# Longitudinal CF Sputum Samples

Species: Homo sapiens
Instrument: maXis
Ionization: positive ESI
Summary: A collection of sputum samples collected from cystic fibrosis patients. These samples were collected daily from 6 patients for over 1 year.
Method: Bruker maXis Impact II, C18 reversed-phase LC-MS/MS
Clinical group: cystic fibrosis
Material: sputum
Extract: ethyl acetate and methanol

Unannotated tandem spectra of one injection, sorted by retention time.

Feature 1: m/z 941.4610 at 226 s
211.142:12 293.112:7 298.178:7 374.206:7 411.258:8 503.249:22 531.206:15 574.325:12 685.354:7 703.363:16 741.344:100 742.347:44 743.351:13 941.462:64

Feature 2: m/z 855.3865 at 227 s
239.101:13 350.133:14 368.145:15 531.206:30 736.342:16 736.831:14 737.343:9 741.342:60 742.337:18 764.845:12 852.444:12 853.439:8 853.496:10 855.384:100

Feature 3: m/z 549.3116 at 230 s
86.095:27 120.079:29 172.075:27 185.126:34 187.103:38 229.155:42 245.183:37 257.160:26 270.180:28 279.169:25 285.153:70 384.216:28 546.300:100 547.306:57

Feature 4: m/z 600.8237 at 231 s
116.071:70 226.116:49 229.155:45 243.135:49 297.193:83 325.187:42 333.682:72 334.182:66 382.210:85 382.714:44 438.232:66 444.260:83 472.256:100 535.291:58

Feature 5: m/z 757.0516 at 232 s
185.165:20 187.107:100 188.109:13 213.157:25 215.140:9 229.154:20 288.153:26 665.373:10 665.860:16 666.359:10 754.879:12 755.363:9 755.419:9 757.044:25

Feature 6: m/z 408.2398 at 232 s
110.071:65 120.081:100 129.101:64 136.076:64 185.096:46 215.142:42 217.135:37 225.100:67 229.153:81 239.121:37 249.158:42 254.159:50 326.167:76 367.247:42

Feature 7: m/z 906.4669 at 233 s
215.136:2 277.122:2 339.162:2 343.161:2 433.204:2 435.259:2 548.291:2 677.401:3 793.373:2 890.426:2 892.418:2 902.503:4 903.518:6 906.464:100

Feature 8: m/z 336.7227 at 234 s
86.097:13 120.079:11 152.106:8 155.081:14 169.110:24 187.145:11 197.102:28 214.129:31 231.157:10 282.193:23 299.217:100 300.222:15 326.230:10 327.212:52

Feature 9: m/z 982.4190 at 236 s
405.178:13 407.159:29 408.163:13 542.289:14 576.260:20 704.325:32 833.363:36 834.361:22 861.138:21 861.384:21 861.642:19 861.891:15 862.387:13 982.416:100

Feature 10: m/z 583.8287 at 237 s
183.076:42 189.122:83 200.103:78 229.155:61 299.170:48 317.182:42 325.184:39 385.219:51 413.214:52 453.243:79 454.248:34 498.308:49 526.298:100 527.298:37

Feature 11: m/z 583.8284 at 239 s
118.083:24 120.080:27 189.123:35 200.103:48 200.139:31 229.154:100 324.146:25 325.182:38 327.201:28 368.190:26 398.239:26 413.209:40 453.243:57 526.298:46

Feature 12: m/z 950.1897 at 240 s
562.318:13 843.132:50 843.375:92 843.629:97 843.875:100 844.122:72 844.377:34 844.626:17 844.881:17 861.385:9 861.628:11 947.457:15 947.502:9 948.453:8

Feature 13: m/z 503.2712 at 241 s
120.081:21 169.095:24 186.124:18 197.089:20 201.123:100 214.118:32 229.117:21 230.077:15 288.201:26 329.143:47 379.194:16 397.207:33 417.243:15 433.221:15

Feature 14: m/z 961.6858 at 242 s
215.141:7 473.240:47 474.241:7 487.313:7 843.130:44 843.378:100 843.623:99 843.879:66 844.130:33 844.366:23 844.629:31 861.360:6 959.523:6 961.681:11

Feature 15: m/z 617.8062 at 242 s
86.098:28 129.105:35 187.071:31 201.092:30 215.138:54 226.157:32 229.153:38 230.077:78 243.136:100 276.117:29 343.160:80 374.227:27 615.354:57 615.403:28

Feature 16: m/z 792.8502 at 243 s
215.141:10 229.155:100 230.156:13 316.187:4 455.174:8 472.207:7 559.240:12 585.299:9 643.312:4 658.306:6 699.239:7 700.249:7 789.444:9 790.423:10

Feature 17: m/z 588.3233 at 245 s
120.080:60 215.139:19 227.173:23 229.158:25 233.164:100 234.168:23 243.136:22 261.156:50 302.148:23 344.177:20 460.246:22 573.334:48 574.336:18 588.326:44

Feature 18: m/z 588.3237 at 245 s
120.079:69 199.182:30 215.145:33 227.176:32 229.119:33 231.098:83 233.163:88 234.167:30 245.188:33 261.158:58 302.152:88 344.182:100 457.261:51 573.333:59

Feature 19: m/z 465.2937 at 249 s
120.082:35 129.104:31 197.163:31 212.103:100 217.166:26 226.119:27 261.161:26 266.147:51 274.115:56 279.168:25 283.168:25 311.172:25 389.250:61 411.221:30

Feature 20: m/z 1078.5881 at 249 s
325.192:11 438.233:16 453.245:23 454.239:11 524.280:7 641.363:100 642.359:28 649.336:7 754.449:8 762.414:33 763.409:14 890.464:9 961.513:11 1078.578:18

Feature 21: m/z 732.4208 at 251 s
120.083:23 171.113:22 185.091:21 201.122:22 215.139:29 242.146:22 280.164:36 370.208:23 415.254:100 416.257:26 472.253:20 517.273:51 562.330:37 732.431:21

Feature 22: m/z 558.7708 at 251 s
86.098:39 120.079:50 129.101:26 159.093:25 185.128:23 205.097:25 215.143:26 229.155:25 242.153:25 263.139:30 314.168:100 427.256:27 509.737:23 558.768:58

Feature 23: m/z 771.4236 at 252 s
229.118:15 229.153:26 279.132:14 316.150:37 375.223:28 387.184:17 429.230:30 472.279:15 500.268:70 501.263:20 557.319:18 768.367:16 769.077:15 771.422:100

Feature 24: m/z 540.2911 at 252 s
120.081:18 129.099:4 136.081:6 159.093:6 166.084:10 173.127:10 188.072:6 229.154:18 231.112:6 249.123:12 263.139:100 264.142:14 285.135:4 440.279:5

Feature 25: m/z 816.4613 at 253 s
86.095:20 120.080:37 272.175:20 277.117:33 300.172:28 315.166:22 428.248:24 501.244:39 502.240:20 586.333:22 596.316:41 614.323:46 727.402:29 816.465:100

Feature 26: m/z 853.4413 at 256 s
216.095:52 315.167:30 585.321:26 612.290:26 616.254:26 807.983:40 816.451:25 849.950:36 850.414:66 850.799:29 851.120:39 851.408:58 851.485:29 853.450:100

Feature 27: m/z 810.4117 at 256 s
215.137:19 229.153:17 243.168:15 276.137:13 415.251:80 416.259:22 448.183:17 562.324:25 685.833:12 742.370:13 742.871:12 743.885:13 808.425:15 810.419:100

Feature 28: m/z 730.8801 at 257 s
202.081:19 229.155:12 259.104:32 260.198:11 344.190:20 372.192:21 415.253:100 416.262:22 504.283:15 562.322:28 571.346:19 597.333:26 615.356:23 730.880:46

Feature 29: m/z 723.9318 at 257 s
229.153:100 230.156:11 251.103:8 316.149:81 401.241:13 425.775:16 429.232:71 430.240:13 509.822:29 510.320:21 510.829:10 597.321:14 722.401:8 723.931:64

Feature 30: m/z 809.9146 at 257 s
229.156:40 294.144:21 399.228:20 415.253:99 529.267:21 562.333:39 685.829:22 686.306:22 742.372:24 751.879:27 762.342:21 806.442:38 807.440:28 809.910:100

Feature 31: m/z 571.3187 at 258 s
129.103:46 166.084:23 199.178:21 217.127:21 227.173:21 229.153:19 230.147:31 245.126:36 249.157:18 258.144:100 265.156:25 362.207:38 371.231:17 571.322:18

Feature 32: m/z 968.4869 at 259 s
267.137:8 438.231:8 440.245:11 614.325:10 653.353:9 730.387:8 743.426:11 761.422:9 854.508:14 855.514:8 964.521:8 965.496:9 966.492:9 968.490:100

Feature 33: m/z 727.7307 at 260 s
187.143:100 188.148:10 215.138:75 216.139:10 229.157:9 248.114:8 265.158:8 300.162:8 330.166:17 426.196:9 725.300:7 725.401:8 725.744:8 727.726:47

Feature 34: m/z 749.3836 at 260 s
120.079:29 136.075:32 215.137:21 229.152:55 263.139:40 315.162:23 358.170:18 446.259:29 482.303:27 618.346:21 745.417:59 746.425:86 747.430:48 749.385:100

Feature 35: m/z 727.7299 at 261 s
86.097:15 136.074:9 187.144:100 188.148:21 215.138:82 216.143:11 330.164:32 377.141:17 490.229:9 573.265:11 574.273:9 591.278:12 722.427:12 727.730:48

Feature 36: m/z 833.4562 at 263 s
215.139:49 486.257:23 558.307:32 584.827:23 585.331:51 614.347:46 635.332:23 665.366:77 665.867:36 800.426:23 829.393:30 831.430:100 831.498:22 831.940:61

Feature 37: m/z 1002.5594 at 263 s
373.186:35 428.249:19 486.275:17 517.294:30 669.335:21 687.340:25 688.344:17 782.415:59 783.421:26 800.435:41 816.460:18 913.515:52 914.522:31 1002.561:100

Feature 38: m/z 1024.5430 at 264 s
127.086:4 244.128:5 557.218:9 595.320:4 678.678:5 729.382:6 798.912:5 803.839:4 843.716:4 861.890:5 1010.196:5 1022.448:5 1022.537:4 1024.541:100

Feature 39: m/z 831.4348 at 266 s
229.151:15 230.159:10 336.150:12 356.228:10 557.233:10 583.292:17 600.315:30 702.335:9 729.387:10 827.458:9 828.454:11 829.464:10 829.756:11 831.432:100

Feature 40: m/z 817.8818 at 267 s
84.042:28 187.145:100 215.140:31 229.149:29 276.138:26 445.251:19 557.333:25 572.278:20 685.382:25 802.368:29 810.895:19 814.370:25 815.360:32 817.881:45

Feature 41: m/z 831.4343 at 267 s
271.136:12 448.730:13 556.248:10 622.245:10 644.810:12 714.386:11 729.406:9 745.414:17 768.323:11 792.170:10 825.731:11 828.341:13 828.474:11 831.432:100

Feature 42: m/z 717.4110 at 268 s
227.177:22 229.153:32 246.088:31 263.137:22 264.140:22 358.210:54 359.170:79 360.218:30 471.298:23 472.254:43 473.301:29 571.325:59 600.348:45 717.411:100

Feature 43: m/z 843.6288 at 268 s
221.077:19 384.198:15 559.337:20 582.296:18 714.394:21 779.083:19 792.374:16 840.355:19 840.429:22 840.483:20 841.380:17 841.439:18 841.921:23 843.622:100

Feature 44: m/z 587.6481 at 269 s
159.091:64 201.124:67 205.100:65 214.119:94 216.096:60 229.155:92 230.074:81 243.165:57 263.141:73 276.132:79 329.147:97 342.200:77 397.212:100 480.274:52

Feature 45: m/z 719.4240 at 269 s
229.154:30 246.090:26 341.221:19 358.216:37 359.174:66 440.285:40 472.264:26 473.253:22 571.329:61 572.334:32 600.342:41 717.419:100 717.739:87 719.428:43

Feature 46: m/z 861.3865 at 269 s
195.112:18 229.151:26 279.171:23 520.310:19 548.272:69 671.299:19 675.329:19 710.291:24 857.376:19 858.435:22 858.958:29 859.416:22 859.841:21 861.381:100

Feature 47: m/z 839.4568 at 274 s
120.079:52 187.110:26 229.157:23 475.268:21 539.286:29 597.790:19 610.834:20 660.639:22 700.380:23 727.014:24 738.114:21 756.911:23 785.761:23 839.453:100

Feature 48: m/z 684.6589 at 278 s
129.100:8 136.076:12 175.074:10 182.079:7 203.064:17 229.157:21 247.109:100 248.116:20 292.123:8 323.117:7 441.286:9 679.133:7 682.312:7 684.651:9

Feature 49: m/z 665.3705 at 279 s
120.079:30 173.128:100 201.123:48 202.082:19 213.088:21 215.138:16 229.154:23 428.288:40 443.250:28 498.767:15 507.782:22 508.265:13 591.339:20 645.347:13

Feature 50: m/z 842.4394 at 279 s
276.135:24 327.131:11 364.143:23 505.263:12 539.223:15 576.304:22 695.388:12 723.365:11 757.405:11 759.886:15 839.450:15 839.954:19 840.453:24 842.440:100

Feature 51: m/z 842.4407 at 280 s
120.066:21 189.105:20 364.152:29 381.172:30 440.207:27 477.228:21 539.277:28 576.312:28 703.875:21 760.397:31 838.764:20 839.451:44 840.456:49 842.440:100

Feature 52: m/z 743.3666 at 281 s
86.096:19 245.186:19 246.089:27 288.203:12 333.123:24 418.256:11 452.200:12 462.178:11 480.188:11 564.312:22 678.336:15 725.344:10 734.372:12 743.363:100

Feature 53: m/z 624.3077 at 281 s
185.161:46 187.142:14 213.160:26 229.158:11 235.113:17 245.133:10 247.111:100 248.112:36 249.101:12 285.141:12 397.739:11 506.740:10 622.028:32 624.306:13

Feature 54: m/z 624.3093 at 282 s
120.078:6 185.167:17 187.146:7 213.161:8 215.137:9 247.109:100 248.115:7 249.111:5 285.133:10 392.205:6 581.041:5 621.356:5 622.026:12 624.305:10

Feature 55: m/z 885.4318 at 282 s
229.153:24 349.148:7 363.150:13 530.301:8 562.256:8 786.084:7 796.911:18 797.391:16 798.388:9 832.412:9 832.915:9 833.930:8 875.909:8 885.431:100

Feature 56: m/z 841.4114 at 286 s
201.081:7 202.082:10 258.106:8 276.116:15 347.152:17 349.148:22 448.220:11 703.855:9 704.363:8 796.886:11 797.389:21 797.886:8 839.438:8 841.413:100

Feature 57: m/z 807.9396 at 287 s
104.050:4 118.087:5 229.155:100 230.161:7 231.159:5 414.210:5 572.305:6 579.332:5 587.801:5 588.798:6 644.336:9 693.862:17 694.365:16 807.933:9

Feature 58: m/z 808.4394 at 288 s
84.042:12 221.131:13 229.156:100 230.155:19 279.129:13 349.154:16 587.767:11 632.305:12 685.913:11 693.860:24 694.381:16 745.904:11 793.666:12 805.958:12

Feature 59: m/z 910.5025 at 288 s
169.136:44 170.137:17 229.152:79 373.154:27 374.153:14 425.276:50 458.232:30 459.235:13 486.232:100 487.236:23 583.280:22 654.361:18 682.356:64 683.353:32

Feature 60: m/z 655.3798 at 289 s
212.105:24 229.151:27 231.171:26 246.088:27 325.185:34 359.174:74 440.291:23 442.264:100 472.252:54 473.261:23 544.338:25 554.297:19 571.323:72 622.353:31

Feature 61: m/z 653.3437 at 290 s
212.101:53 246.089:26 325.188:30 359.173:100 372.156:25 425.245:28 440.291:22 442.264:73 458.242:27 472.254:58 543.330:23 571.325:95 572.337:25 622.360:19

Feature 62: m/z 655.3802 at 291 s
212.101:27 246.091:45 325.181:31 359.176:78 442.265:100 443.263:29 444.266:19 458.245:21 472.258:73 473.261:20 509.266:24 571.328:64 572.325:21 622.349:21

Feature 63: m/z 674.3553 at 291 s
120.082:29 166.086:24 215.133:17 248.146:11 301.143:11 358.152:17 371.227:13 466.275:12 566.802:13 614.780:13 626.758:13 651.095:15 672.360:13 674.350:100

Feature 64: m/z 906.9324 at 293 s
246.195:4 276.116:6 347.158:8 460.240:5 599.263:4 617.332:8 745.367:5 775.364:4 862.413:8 891.419:4 892.446:11 903.488:5 904.456:5 906.928:100

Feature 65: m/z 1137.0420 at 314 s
329.153:8 339.293:8 366.142:7 426.326:8 514.258:9 765.631:10 887.257:7 901.478:8 1072.175:9 1079.250:11 1104.762:9 1134.535:8 1134.924:11 1137.050:100

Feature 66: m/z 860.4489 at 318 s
216.101:22 267.127:35 381.175:100 494.261:54 557.275:25 604.809:28 670.357:45 777.908:59 778.406:66 778.924:40 851.442:50 851.934:37 852.939:28 860.444:38

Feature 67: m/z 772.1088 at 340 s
184.072:100 229.119:15 246.143:23 257.156:16 340.251:17 586.530:17 631.583:12 637.336:19 647.834:13 663.312:13 693.874:15 709.733:15 765.797:12 769.414:19

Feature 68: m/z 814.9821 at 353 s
86.097:8 184.072:100 185.081:8 204.084:9 207.998:20 274.085:13 340.299:8 366.139:15 627.533:10 629.538:9 630.617:7 631.576:6 812.539:17 812.672:9

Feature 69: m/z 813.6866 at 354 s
138.056:4 168.066:10 184.073:100 185.077:11 207.998:25 230.144:3 264.269:8 274.087:6 627.531:6 629.562:8 630.570:4 630.627:4 631.551:6 792.688:4

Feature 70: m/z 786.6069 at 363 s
184.072:34 185.078:3 437.187:7 603.534:21 604.537:8 605.548:100 606.548:8 786.599:6

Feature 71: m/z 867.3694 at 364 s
437.196:9 453.167:100 454.169:29 455.170:12 605.547:7 606.561:3

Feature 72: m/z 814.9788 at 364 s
184.073:100 185.074:10 204.089:7 207.996:15 274.092:18 292.101:5 437.194:18 438.199:6 453.163:7 627.535:7 628.548:7 629.539:8 631.573:7 812.547:16

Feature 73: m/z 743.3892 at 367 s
86.097:9 184.074:100 308.293:8 329.154:10 339.288:7 362.271:6 415.214:15 437.192:58 438.194:15 439.204:9 601.509:7 603.532:31 605.547:63 606.548:8

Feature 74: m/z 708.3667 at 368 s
91.055:5 135.081:8 184.075:14 185.074:6 186.072:6 211.204:6 223.018:5 268.225:15 295.145:5 437.193:100 438.196:24 439.204:6 537.371:7 708.362:5

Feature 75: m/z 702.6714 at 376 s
184.073:100 185.076:6 255.093:8 273.100:4 337.271:21 338.283:6 339.283:5 364.258:11 365.258:4 563.540:6 659.321:6 660.308:3 700.516:3

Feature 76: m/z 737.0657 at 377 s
161.090:67 172.073:35 184.071:37 243.109:63 249.161:100 277.153:59 315.129:36 332.155:41 348.191:52 403.199:35 516.273:40 595.822:44 645.314:36 669.360:42

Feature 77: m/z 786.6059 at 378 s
184.073:37 352.285:4 603.534:30 604.539:10 605.549:100 606.551:8 786.604:9

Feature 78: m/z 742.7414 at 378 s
136.074:8 184.073:100 249.173:5 277.155:8 297.133:5 334.705:5 356.221:6 383.163:7 601.518:6 603.530:39 604.539:17 605.547:39 606.534:6 726.880:5

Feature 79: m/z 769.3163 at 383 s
84.119:7 184.072:100 343.092:7 355.134:7 437.196:16 447.141:12 505.151:9 558.275:6 587.346:6 627.538:28 628.539:12 629.547:6 631.573:11 769.320:11

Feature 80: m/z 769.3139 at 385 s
164.010:6 184.073:100 185.076:4 274.089:4 289.159:4 353.151:5 398.239:4 437.198:11 625.513:4 627.532:12 628.535:6 629.544:11 630.553:4 769.311:4

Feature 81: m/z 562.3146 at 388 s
98.059:8 130.046:14 162.020:12 164.020:14 226.250:12 241.198:8 284.238:100 285.231:19 330.245:38 370.239:28 371.247:10 387.266:15 388.269:11 487.286:11

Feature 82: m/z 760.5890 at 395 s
168.066:11 184.072:100 204.090:15 274.096:8 292.102:19 337.278:9 339.288:12 366.137:22 520.509:12 577.517:40 578.531:8 616.568:8 617.586:9 760.582:31

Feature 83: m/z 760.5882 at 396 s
184.072:100 185.079:9 274.089:12 292.099:12 337.272:11 339.295:11 366.138:10 520.507:12 577.519:33 578.513:11 579.531:9 617.595:17 758.616:9 760.583:40

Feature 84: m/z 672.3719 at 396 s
98.060:8 138.054:43 162.074:25 168.067:10 168.091:8 184.072:100 185.079:11 264.267:23 265.247:11 282.268:13 339.287:46 525.312:8 591.370:8 657.531:10

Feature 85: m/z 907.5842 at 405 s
216.061:4 313.272:36 314.275:12 393.242:3 436.283:21 437.292:3 454.291:100 455.295:21

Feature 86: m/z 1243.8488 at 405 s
184.073:8 313.271:6 436.275:13 454.291:100 455.293:20 456.298:7 476.270:5 605.547:27 606.553:7 788.549:5 788.625:12 789.644:7 790.550:24 791.561:7

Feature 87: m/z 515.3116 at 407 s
104.106:31 146.983:5 313.270:6 459.246:100 460.249:9 478.329:8 485.773:4 515.312:14

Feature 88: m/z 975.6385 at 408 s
184.072:6 264.270:7 496.337:100 497.342:27 498.343:3 518.319:7 630.618:10 631.618:5 954.723:3

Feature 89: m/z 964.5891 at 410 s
184.075:4 313.268:7 339.287:100 339.413:4 340.292:28 341.295:15 480.306:31 481.315:14 482.308:4 522.353:6 524.300:4 544.335:6 545.345:5 961.315:4

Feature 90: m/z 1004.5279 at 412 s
184.074:5 283.128:10 366.147:5 414.163:14 415.161:8 480.301:13 522.356:100 523.359:21 524.301:8 524.360:6 544.337:10 784.797:5 910.473:5 1004.518:6

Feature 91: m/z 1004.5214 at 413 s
184.087:8 283.124:22 295.110:11 414.168:29 415.169:14 480.307:60 481.313:20 482.316:10 513.237:9 522.353:100 523.359:44 524.325:10 878.130:9 938.503:8
